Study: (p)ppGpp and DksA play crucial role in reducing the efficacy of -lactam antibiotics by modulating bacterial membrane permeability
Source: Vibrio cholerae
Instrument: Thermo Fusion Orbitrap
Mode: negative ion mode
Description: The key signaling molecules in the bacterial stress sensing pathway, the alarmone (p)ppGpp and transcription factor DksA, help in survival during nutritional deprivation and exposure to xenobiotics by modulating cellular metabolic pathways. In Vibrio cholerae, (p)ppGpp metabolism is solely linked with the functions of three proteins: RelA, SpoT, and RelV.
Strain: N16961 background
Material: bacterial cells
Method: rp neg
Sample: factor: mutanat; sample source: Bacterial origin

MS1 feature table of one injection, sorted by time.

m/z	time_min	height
542.9887	9.86	1.5e4
378.9812	9.89	3.2e4
450.2628	9.89	2.8e4
548.9980	9.89	2.6e4
499.0024	9.89	2.4e4
358.9750	9.89	2.1e4
661.0109	9.89	1.8e4
576.9921	9.89	1.8e4
582.9832	9.89	1.6e4
565.0278	9.89	1.6e4
448.9847	9.89	1.5e4
693.0172	9.89	1.5e4
615.0264	9.89	1.2e4
544.9858	9.92	2.0e4
625.0112	9.92	1.9e4
640.9864	9.92	1.7e4
731.0138	9.92	1.6e4
614.9893	9.92	1.6e4
608.9986	9.92	1.6e4
641.0045	9.92	1.4e4
653.0235	9.92	1.2e4
647.0323	9.92	1.1e4
551.0130	9.95	3.1e4
507.0068	9.95	2.6e4
543.0074	9.95	2.5e4
557.0043	9.95	2.4e4
583.0191	9.95	2.3e4
602.9888	9.95	2.3e4
751.0201	9.95	2.0e4
566.9886	9.95	1.6e4
580.9868	9.95	1.6e4
646.9952	9.95	1.5e4
577.0288	9.95	1.1e4
504.9912	9.98	2.5e4
472.9844	9.98	2.4e4
563.0138	9.98	2.3e4
560.9980	9.98	2.2e4
589.0296	9.98	2.0e4
639.0266	9.98	1.8e4
657.0175	9.98	1.8e4
94.9948	9.98	1.2e4
538.9765	9.98	1.1e4
695.0139	9.98	1.1e4
569.0036	10.01	2.8e4
589.0104	10.01	2.1e4
571.0194	10.01	2.1e4
484.9846	10.01	1.9e4
855.4626	10.01	1.7e4
663.0088	10.01	1.5e4
621.0158	10.01	1.5e4
554.9886	10.01	1.3e4
277.1447	10.04	2.7e4
619.0008	10.04	1.7e4
840.4544	10.04	1.5e4
700.4925	10.04	1.5e4
881.4783	10.04	1.4e4
690.5096	10.04	1.3e4
652.9863	10.04	1.2e4
653.0420	10.04	1.0e4
918.4710	10.07	2.8e4
581.0048	10.07	2.3e4
601.0100	10.07	2.1e4
586.9943	10.07	2.0e4
754.4646	10.07	1.9e4
607.0014	10.07	1.8e4
598.9954	10.07	1.7e4
522.9820	10.07	1.4e4
639.0071	10.07	1.3e4
643.0010	10.07	1.3e4
683.0133	10.07	1.1e4
867.4741	10.07	1.0e4
314.9878	10.07	1.0e4
707.0142	10.07	9.7e3
656.9972	10.07	9.4e3
422.2316	10.10	2.3e4
428.9781	10.10	1.3e4
307.1376	10.13	1.6e4
671.0139	10.13	1.2e4
91.0138	10.13	1.1e4
749.0038	10.13	9.0e3
675.0074	10.16	1.2e4
701.0039	10.16	1.1e4
114.9897	10.16	8.6e3
772.4669	10.19	3.2e4
799.4864	10.19	3.1e4
735.4821	10.19	2.0e4
251.0926	10.19	1.5e4
786.4623	10.19	1.1e4
769.0107	10.22	1.1e4
253.1447	10.22	1.0e4
218.9886	10.22	9.1e3
753.0358	10.22	7.3e3
285.2068	10.28	1.1e4
323.1068	10.31	2.8e4
469.1102	10.31	1.3e4
325.1040	10.31	8.4e3
79.9570	10.31	8.0e3
307.1586	10.34	2.9e4
265.0953	10.34	2.8e4
299.2591	10.37	2.4e4
70.1168	10.37	1.7e4
585.2901	10.37	1.3e4
271.2275	10.37	1.2e4
269.2123	10.37	1.0e4
159.0662	10.37	5.9e3
297.0887	10.39	1.9e4
297.2010	10.39	1.9e4
382.1307	10.42	3.1e4
355.1116	10.42	2.1e4
321.1530	10.42	1.5e4
501.1154	10.42	1.3e4
617.2949	10.42	1.1e4
411.1333	10.42	7.7e3
90.9949	10.42	4.9e3
297.2149	10.45	2.4e4
297.1062	10.45	1.5e4
297.2065	10.45	1.1e4
427.1109	10.45	8.2e3
314.9880	10.45	6.9e3
357.1088	10.45	6.4e3
288.9920	10.48	8.3e3
449.0054	10.48	7.0e3
852.4945	10.48	6.6e3
145.0869	10.48	6.4e3
92.0076	10.48	6.4e3
800.4893	10.48	6.0e3
377.2730	10.51	2.1e4
316.9478	10.51	1.6e4
844.4667	10.51	9.7e3
287.0326	10.51	6.7e3
137.0355	10.51	6.5e3
543.0075	10.51	6.2e3
329.0035	10.51	5.9e3
454.9940	10.51	5.8e3
164.9272	10.51	5.7e3
204.9894	10.51	5.4e3
678.4721	10.54	2.9e4
586.2378	10.54	2.9e4
313.2384	10.54	2.5e4
676.4927	10.54	1.8e4
511.3043	10.54	1.5e4
191.0137	10.54	1.4e4
759.4430	10.54	1.2e4
619.4343	10.54	1.1e4
785.5162	10.54	1.1e4
218.9886	10.54	9.2e3
389.0051	10.54	7.5e3
367.0199	10.54	7.2e3
191.9462	10.54	7.1e3
361.0100	10.54	7.0e3
90.9950	10.54	6.6e3
432.9917	10.54	6.4e3
174.0019	10.54	6.4e3
174.9987	10.54	6.2e3
267.0063	10.54	6.2e3
246.9813	10.54	6.1e3
194.9243	10.54	6.0e3
429.0167	10.54	6.0e3
220.9843	10.54	5.9e3
481.0295	10.54	5.8e3
229.1083	10.54	5.7e3
257.0055	10.54	5.5e3
744.5562	10.57	2.2e4
722.4959	10.57	1.8e4
649.5531	10.57	1.5e4
759.5187	10.57	1.4e4
310.9316	10.57	1.1e4
815.5049	10.57	8.5e3
873.4905	10.57	7.7e3
881.4782	10.57	7.5e3
713.0043	10.57	7.5e3
299.9193	10.57	7.4e3
447.0076	10.57	7.0e3
687.0071	10.57	6.6e3
148.9186	10.57	6.4e3
380.9989	10.57	6.3e3
659.4667	10.57	6.2e3
515.0143	10.57	5.9e3
632.9986	10.57	5.9e3
265.0107	10.57	5.7e3
531.0263	10.57	5.7e3
533.0419	10.57	5.4e3
565.0108	10.57	5.4e3
235.0000	10.57	5.0e3
509.2886	10.60	3.0e4
671.4658	10.60	1.8e4
295.2281	10.60	1.4e4
442.1667	10.60	1.3e4
419.0322	10.60	1.0e4
418.9960	10.60	9.2e3
173.0031	10.60	8.3e3
730.5035	10.60	8.0e3
253.0106	10.60	6.9e3
497.0237	10.60	6.7e3
712.4928	10.60	6.5e3
165.0192	10.60	6.5e3
294.9536	10.60	5.7e3
371.0147	10.60	5.4e3
397.0105	10.60	5.1e3
91.0139	10.63	1.2e4
689.4401	10.63	1.1e4
853.4463	10.63	8.1e3
416.9992	10.63	8.0e3
128.9967	10.63	7.8e3
205.0294	10.63	6.9e3
144.0665	10.63	6.1e3
762.4389	10.66	1.4e4
784.5120	10.66	1.4e4
162.8390	10.66	6.9e3
248.9219	10.66	6.4e3
160.8419	10.69	7.6e3
645.3267	10.72	3.0e4
369.1273	10.72	2.4e4
311.1184	10.72	2.3e4
515.1310	10.72	1.5e4
371.1245	10.72	9.3e3
549.2447	10.72	8.9e3
153.8684	10.72	6.6e3
99.0086	10.72	5.7e3
183.0116	10.75	2.5e4
421.1881	10.75	2.1e4
309.7180	10.75	1.6e4
441.1267	10.75	1.6e4
623.3448	10.75	1.5e4
312.6299	10.75	1.4e4
425.1489	10.75	1.2e4
311.2376	10.78	3.2e4
312.6351	10.78	2.7e4
309.7128	10.78	2.5e4
648.4611	10.78	1.7e4
310.8484	10.78	8.4e3
395.1301	10.78	6.2e3
998.6538	10.80	2.9e4
974.6534	10.80	2.2e4
299.2596	10.83	2.7e4
327.1639	10.83	1.2e4
321.2103	10.83	9.3e3
335.1690	10.83	6.4e3
674.4762	10.86	2.7e4
749.4728	10.86	1.7e4
173.0819	10.86	8.5e3
91.0137	10.86	7.9e3
420.2506	10.86	6.6e3
220.9843	10.86	5.4e3
483.2629	10.89	1.4e4
389.2101	10.89	1.0e4
407.2205	10.89	8.7e3
744.4360	10.89	8.4e3
800.4575	10.89	7.7e3
613.0120	10.89	7.1e3
816.4345	10.89	6.8e3
479.0137	10.89	6.6e3
447.0273	10.89	6.5e3
590.4462	10.89	6.5e3
581.5265	10.89	6.5e3
399.0089	10.89	6.2e3
431.0156	10.89	5.4e3
471.0080	10.89	5.3e3
511.0014	10.89	4.9e3
72.9929	10.89	4.9e3
798.4524	10.92	1.9e4
822.4525	10.92	1.7e4
685.4817	10.92	1.6e4
319.0026	10.92	1.1e4
598.5165	10.92	8.6e3
188.9980	10.92	8.3e3
540.9917	10.92	7.8e3
171.0662	10.92	7.6e3
343.0000	10.92	6.9e3
186.9987	10.92	6.9e3
645.0184	10.92	6.7e3
127.0147	10.92	6.7e3
143.0712	10.92	6.4e3
786.4021	10.92	6.0e3
613.0291	10.92	6.0e3
317.0035	10.92	5.8e3
615.0082	10.92	5.4e3
497.0051	10.92	5.3e3
285.0169	10.92	5.1e3
595.0216	10.92	5.1e3
565.0478	10.92	4.7e3
545.0044	10.92	4.5e3
607.0209	10.92	4.5e3
356.9792	10.92	4.5e3
725.4722	10.95	2.3e4
257.2124	10.95	1.2e4
315.0073	10.95	8.6e3
230.9863	10.95	8.0e3
792.4353	10.95	7.5e3
287.0126	10.95	7.2e3
257.0055	10.95	6.5e3
495.0083	10.95	6.5e3
205.0093	10.95	6.3e3
178.9936	10.95	6.3e3
396.9912	10.95	6.2e3
563.0326	10.95	6.1e3
158.0821	10.95	5.9e3
374.9896	10.95	5.6e3
377.0043	10.95	5.6e3
583.0020	10.95	5.2e3
584.9980	10.95	4.9e3
210.9999	10.98	9.0e3
720.4361	10.98	8.2e3
762.4023	10.98	7.0e3
368.9794	10.98	5.7e3
272.9969	11.01	9.2e3
293.1169	11.01	8.8e3
207.1026	11.01	5.3e3
242.9863	11.01	4.9e3
321.2205	11.04	2.3e4
325.1100	11.04	1.5e4
77.1402	11.04	1.2e4
700.4918	11.04	1.1e4
269.0020	11.04	6.6e3
325.2525	11.07	2.2e4
573.3318	11.07	1.9e4
986.6523	11.07	1.1e4
136.8915	11.07	7.5e3
728.4488	11.10	2.3e4
326.7451	11.10	1.3e4
165.0192	11.10	8.2e3
651.3763	11.10	7.7e3
339.0073	11.10	6.4e3
316.9867	11.10	6.1e3
410.2355	11.10	5.8e3
90.9949	11.10	5.8e3
325.1139	11.13	3.3e4
328.1922	11.13	2.1e4
325.2460	11.13	1.7e4
383.1428	11.13	1.5e4
81.4214	11.13	8.7e3
235.0000	11.13	5.6e3
325.2577	11.16	3.2e4
326.7509	11.16	2.9e4
323.6292	11.16	2.9e4
410.1621	11.16	1.8e4
666.4434	11.16	1.4e4
325.1238	11.16	1.3e4
505.3324	11.16	9.9e3
673.3580	11.16	9.5e3
455.1421	11.16	9.4e3
529.1468	11.16	8.3e3
439.1647	11.16	8.0e3
307.0028	11.16	6.2e3
481.0294	11.16	5.6e3
643.4345	11.19	1.4e4
341.1794	11.19	1.2e4
810.5270	11.19	8.5e3
290.9876	11.19	8.0e3
103.0035	11.19	6.4e3
815.5052	11.19	5.8e3
369.2201	11.22	3.2e4
146.9658	11.22	2.8e4
666.0601	11.22	2.2e4
218.9885	11.22	1.1e4
749.4727	11.22	9.3e3
279.0071	11.22	9.0e3
289.0082	11.22	8.8e3
850.4832	11.22	8.3e3
550.9952	11.22	5.1e3
665.4404	11.25	3.1e4
761.4592	11.25	1.8e4
305.0233	11.25	1.6e4
673.4823	11.25	1.2e4
844.5120	11.25	8.8e3
314.9882	11.25	8.6e3
704.4875	11.25	8.4e3
379.0008	11.25	7.8e3
301.0120	11.25	7.6e3
274.9962	11.25	7.5e3
265.0107	11.25	6.5e3
786.4625	11.25	6.2e3
548.9990	11.25	5.2e3
777.5961	11.28	1.7e4
435.2106	11.28	1.6e4
796.5115	11.28	1.3e4
335.0138	11.28	1.0e4
271.0012	11.28	1.0e4
515.0146	11.28	8.2e3
597.0177	11.28	7.7e3
464.9982	11.28	7.4e3
744.4361	11.28	7.2e3
317.0028	11.28	7.1e3
756.5548	11.28	6.9e3
371.0147	11.28	6.8e3
529.0106	11.28	6.5e3
479.0141	11.28	6.5e3
429.0170	11.28	6.5e3
502.9950	11.28	6.4e3
788.4782	11.28	6.4e3
207.1027	11.28	6.3e3
434.9897	11.28	5.9e3
242.9863	11.28	5.7e3
521.0050	11.28	5.7e3
463.0221	11.28	5.6e3
221.0042	11.28	5.5e3
351.2002	11.28	5.5e3
631.0031	11.28	4.5e3
349.2418	11.31	1.7e4
387.0262	11.31	1.6e4
